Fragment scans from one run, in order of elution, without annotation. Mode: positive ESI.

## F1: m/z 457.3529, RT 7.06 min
457.347(100); 455.338(10);
441.327(6); 176.096(6);
439.340(6); 455.408(6);
215.046(5); 325.292(5);
139.109(5); 269.057(5)

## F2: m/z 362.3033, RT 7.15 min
163.073(100); 362.306(73);
105.036(28); 164.078(20);
89.059(17); 165.071(16);
243.105(13); 203.042(11);
121.069(10); 342.312(10)

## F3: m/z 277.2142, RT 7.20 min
219.209(100); 109.105(97);
177.152(94); 135.120(87);
267.059(75); 181.129(71);
189.137(71); 275.270(71);
151.150(67); 178.081(58)

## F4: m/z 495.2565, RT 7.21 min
495.254(100); 439.176(15);
439.188(13); 493.349(12);
383.133(12); 327.061(6);
440.177(6); 441.200(5);
459.340(3); 196.143(3)

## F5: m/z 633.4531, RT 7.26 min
633.456(100); 631.464(15);
349.269(14); 335.212(14);
631.410(13); 337.105(12);
354.276(7); 356.309(4);
630.511(4); 309.269(4)

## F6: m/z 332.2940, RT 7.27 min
332.296(100); 149.058(49);
315.261(37); 203.184(20);
177.129(17); 137.099(15);
133.097(15); 137.135(15);
314.270(13); 197.130(13)

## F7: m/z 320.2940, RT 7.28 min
320.289(100); 97.106(65);
263.244(61); 303.222(59);
207.183(59); 153.131(51);
252.193(49); 233.128(47);
169.122(44); 139.133(42)

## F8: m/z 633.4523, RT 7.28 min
337.103(100); 335.217(96);
631.456(73); 631.420(52);
325.211(29); 631.341(27);
615.464(26); 337.064(22);
354.296(22); 349.203(19)

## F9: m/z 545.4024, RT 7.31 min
545.404(100); 543.477(21);
543.412(8); 465.335(6);
525.474(5); 169.097(5);
262.122(5); 445.404(4);
266.050(4); 542.318(4)

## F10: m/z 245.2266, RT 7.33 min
245.229(100); 189.171(32);
107.013(20); 163.148(13);
124.072(12); 97.102(11);
124.084(11); 147.120(11);
153.125(11); 105.061(10)

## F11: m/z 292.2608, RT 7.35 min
292.259(100); 109.100(16);
123.076(13); 177.132(12);
199.086(12); 278.223(12);
182.161(11); 153.097(10);
179.076(10); 275.277(9)

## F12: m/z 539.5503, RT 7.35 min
270.281(100); 261.107(65);
537.299(62); 537.350(59);
282.281(41); 257.144(21);
99.101(21); 247.197(21);
169.128(19); 311.184(18)

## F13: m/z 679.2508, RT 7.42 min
365.134(100); 337.106(56);
366.146(22); 338.113(15);
365.078(8); 101.072(7);
677.393(7); 366.083(6);
677.431(6); 513.295(6)

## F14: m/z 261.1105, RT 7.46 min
261.111(100); 205.199(4);
95.081(3); 245.218(3);
175.123(3)

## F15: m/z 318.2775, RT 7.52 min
318.281(100); 150.058(56);
145.088(33); 278.245(24);
93.051(23); 149.064(22);
218.114(20); 303.229(19);
151.064(15); 149.111(15)

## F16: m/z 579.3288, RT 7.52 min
262.994(100); 579.322(56);
180.989(52); 449.206(44);
234.993(38); 279.230(30);
505.256(29); 219.007(26);
300.291(23); 319.058(22)

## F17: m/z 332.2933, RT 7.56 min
332.289(100); 149.062(28);
105.064(12); 137.136(12);
229.241(11); 98.104(10);
271.258(10); 122.090(10);
149.023(10); 235.141(9)

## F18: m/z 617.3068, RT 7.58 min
617.304(100); 315.097(22);
269.138(17); 389.173(10);
259.035(9); 331.090(7);
179.068(6); 195.065(4);
333.104(4); 270.139(4)

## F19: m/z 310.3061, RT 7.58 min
310.308(100); 203.115(11);
111.119(10); 255.219(9);
142.127(9); 279.235(9);
181.170(8); 293.205(8);
135.120(7); 291.278(7)

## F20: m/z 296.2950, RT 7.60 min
257.246(100); 296.296(80);
239.238(44); 275.253(13);
95.085(5); 279.230(4);
170.156(4); 109.102(4);
139.149(4); 135.116(4)

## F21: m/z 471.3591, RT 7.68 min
469.349(100); 261.156(83);
333.189(66); 425.322(64);
91.058(60); 367.253(59);
239.170(58); 290.196(58);
338.358(58); 261.054(57)

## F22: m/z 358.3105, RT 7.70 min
105.072(100); 356.235(77);
95.088(72); 341.313(71);
342.303(65); 122.094(63);
248.246(57); 190.110(57);
339.273(56); 106.061(54)

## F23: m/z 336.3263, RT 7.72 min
336.325(100); 170.148(6);
156.138(5); 240.235(5);
163.151(5); 97.102(5);
252.240(4); 225.206(4);
266.252(4); 334.272(4)

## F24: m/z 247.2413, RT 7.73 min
135.118(100); 112.120(66);
125.085(66); 149.126(60);
205.189(53); 189.095(49);
93.070(46); 111.121(46);
159.083(46); 124.087(44)

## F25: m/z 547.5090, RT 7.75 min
547.515(100); 529.487(90);
191.141(68); 294.244(66);
309.290(60); 211.130(56);
180.984(55); 511.441(55);
339.300(53); 477.231(49)

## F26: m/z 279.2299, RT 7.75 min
95.084(100); 149.139(69);
245.223(62); 134.108(54);
261.216(54); 161.117(53);
243.216(50); 123.116(47);
167.107(47); 273.127(44)

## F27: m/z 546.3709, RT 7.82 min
397.288(100); 546.371(25);
398.284(24); 337.099(21);
399.288(17); 251.056(16);
337.066(13); 353.296(10);
529.517(10); 237.223(8)

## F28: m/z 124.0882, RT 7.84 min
124.087(100); 123.094(12);
123.891(4); 124.120(4)

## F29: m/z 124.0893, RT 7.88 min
124.087(100); 123.105(19);
124.118(13); 124.151(4)

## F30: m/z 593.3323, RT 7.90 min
593.328(100); 591.429(45);
293.201(38); 591.469(23);
426.275(19); 291.251(18);
576.474(17); 275.207(17);
590.408(16); 591.301(15)

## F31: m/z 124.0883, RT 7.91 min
124.090(100); 124.065(25);
124.049(11)

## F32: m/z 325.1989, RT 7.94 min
325.199(100); 265.251(7);
284.262(4); 283.248(4);
97.105(3); 317.334(3);
135.118(3); 156.139(3);
143.124(3); 165.155(3)

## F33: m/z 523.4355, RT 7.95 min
295.223(100); 277.222(41);
295.190(37); 507.429(29);
177.124(28); 521.372(26);
296.233(25); 219.182(24);
163.100(22); 242.186(20)

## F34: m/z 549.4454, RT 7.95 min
295.232(100); 277.214(90);
296.229(50); 278.210(37);
547.320(28); 377.329(26);
279.221(25); 237.221(24);
165.132(23); 337.102(21)

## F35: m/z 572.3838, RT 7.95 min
423.293(100); 276.192(41);
337.081(41); 424.289(37);
161.123(34); 337.118(34);
572.376(32); 257.016(31);
420.303(30); 499.280(30)

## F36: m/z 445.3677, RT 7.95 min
445.362(100); 443.340(31);
427.361(29); 391.336(16);
428.364(15); 277.053(13);
175.118(12); 315.223(12);
389.173(12); 267.269(12)

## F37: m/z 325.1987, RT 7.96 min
325.200(100); 323.287(4);
283.248(4); 97.101(4);
170.157(4); 265.253(3);
323.249(3); 95.090(3);
137.003(3); 149.106(3)

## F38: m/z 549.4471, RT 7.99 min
277.220(100); 295.227(76);
189.114(30); 296.235(28);
195.136(26); 237.221(23);
377.346(20); 278.222(20);
213.159(19); 249.221(19)

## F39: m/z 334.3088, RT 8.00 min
109.107(100); 184.170(70);
332.307(70); 151.069(62);
277.041(59); 271.268(52);
319.316(50); 332.283(35);
83.974(20)

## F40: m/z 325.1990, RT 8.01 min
325.200(100); 265.250(7);
283.263(5); 163.140(4);
165.166(4); 171.138(4);
242.225(4); 269.117(4);
194.098(3); 285.282(3)

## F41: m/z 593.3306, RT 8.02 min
593.331(100); 591.452(17);
293.208(15); 277.215(13);
279.230(12); 309.208(11);
294.223(10); 590.446(9);
537.272(7); 577.503(7)

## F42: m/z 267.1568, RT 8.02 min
267.155(100); 119.085(24);
189.148(19); 149.134(18);
147.121(17); 191.180(17);
265.156(17); 223.197(16);
249.150(15); 207.172(13)

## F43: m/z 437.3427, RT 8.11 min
437.346(100); 153.091(17);
95.081(12); 164.071(11);
421.354(11); 109.032(10);
435.330(10); 172.137(10);
153.106(9); 401.395(8)

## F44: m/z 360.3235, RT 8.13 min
163.078(100); 122.095(84);
164.079(41); 358.302(40);
105.068(39); 105.052(35);
124.120(31); 341.270(30);
219.186(28); 177.159(26)

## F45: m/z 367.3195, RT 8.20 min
365.132(100); 367.321(72);
326.347(19); 365.302(15);
365.006(13); 365.353(13);
162.137(11); 159.128(11);
168.149(10); 326.314(9)

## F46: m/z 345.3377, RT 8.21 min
163.076(100); 105.036(40);
164.084(25); 293.285(23);
94.058(17); 93.058(17);
325.302(15); 167.142(14);
289.252(14); 127.154(13)

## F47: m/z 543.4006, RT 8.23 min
543.407(100); 525.396(34);
541.399(29); 245.143(19);
526.389(18); 525.329(17);
211.204(15); 85.071(15);
540.469(15); 99.023(14)

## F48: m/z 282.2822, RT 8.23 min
282.280(100); 212.200(27);
153.097(17); 263.246(16);
156.131(16); 149.135(15);
111.083(15); 253.245(15);
195.174(14); 196.166(14)

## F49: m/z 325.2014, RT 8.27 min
325.199(100); 270.276(14);
256.260(10); 267.276(6);
151.156(5); 279.143(5);
213.186(5); 143.045(4);
256.224(3); 98.104(3)

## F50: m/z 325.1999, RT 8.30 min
325.197(100); 269.135(10);
149.065(6); 184.133(6);
256.262(5); 284.267(4);
98.987(4); 283.161(3);
285.239(3); 303.227(2)

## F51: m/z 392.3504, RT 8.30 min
392.354(100); 154.126(13);
166.126(12); 275.275(6);
93.065(6); 111.086(6);
123.115(6); 97.093(5);
377.342(5); 83.090(5)

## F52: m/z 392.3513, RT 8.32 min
392.353(100); 273.255(15);
372.365(14); 257.112(14);
390.383(12); 130.101(12);
159.122(12); 390.282(10);
297.246(10); 301.201(10)

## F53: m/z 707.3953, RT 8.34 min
707.394(100); 117.093(52);
175.128(30); 233.176(22);
352.358(17); 262.198(17);
367.267(16); 233.142(15);
283.252(15); 176.131(13)

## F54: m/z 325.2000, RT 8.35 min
325.200(100); 150.134(12);
284.295(10); 97.099(10);
255.238(10); 284.273(10);
323.303(10); 171.109(9);
181.157(9); 186.223(9)

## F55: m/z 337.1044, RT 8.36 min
337.107(100); 162.134(3);
161.133(3); 152.086(3)

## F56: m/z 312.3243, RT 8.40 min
312.324(100); 199.148(16);
165.136(12); 116.107(12);
111.081(10); 270.273(9);
259.205(8); 139.172(5);
159.949(4)

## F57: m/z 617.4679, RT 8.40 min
617.471(100); 615.451(30);
335.223(11); 317.211(6);
614.433(6); 337.247(5);
319.232(4); 223.131(4);
615.368(3); 195.091(3)

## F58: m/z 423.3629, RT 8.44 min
421.340(100); 421.310(61);
219.174(43); 173.133(35);
180.992(35); 271.209(33);
170.192(32); 237.052(30);
98.990(29); 231.217(29)

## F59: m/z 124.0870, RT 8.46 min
124.087(100); 119.440(2)

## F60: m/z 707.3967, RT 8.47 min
365.152(100); 379.186(59);
205.098(57); 705.527(57);
423.323(55); 704.357(55);
172.084(52); 131.118(51);
279.299(48); 470.343(47)

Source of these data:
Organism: Homo sapiens
Acquired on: maXis
Study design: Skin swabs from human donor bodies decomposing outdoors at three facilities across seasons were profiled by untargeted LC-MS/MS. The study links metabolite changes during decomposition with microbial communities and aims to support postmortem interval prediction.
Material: skin swab
Extract: 80% methanol
Method: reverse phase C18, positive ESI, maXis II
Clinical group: deceased
Treatment: decomposition of donor body outdoors
Project: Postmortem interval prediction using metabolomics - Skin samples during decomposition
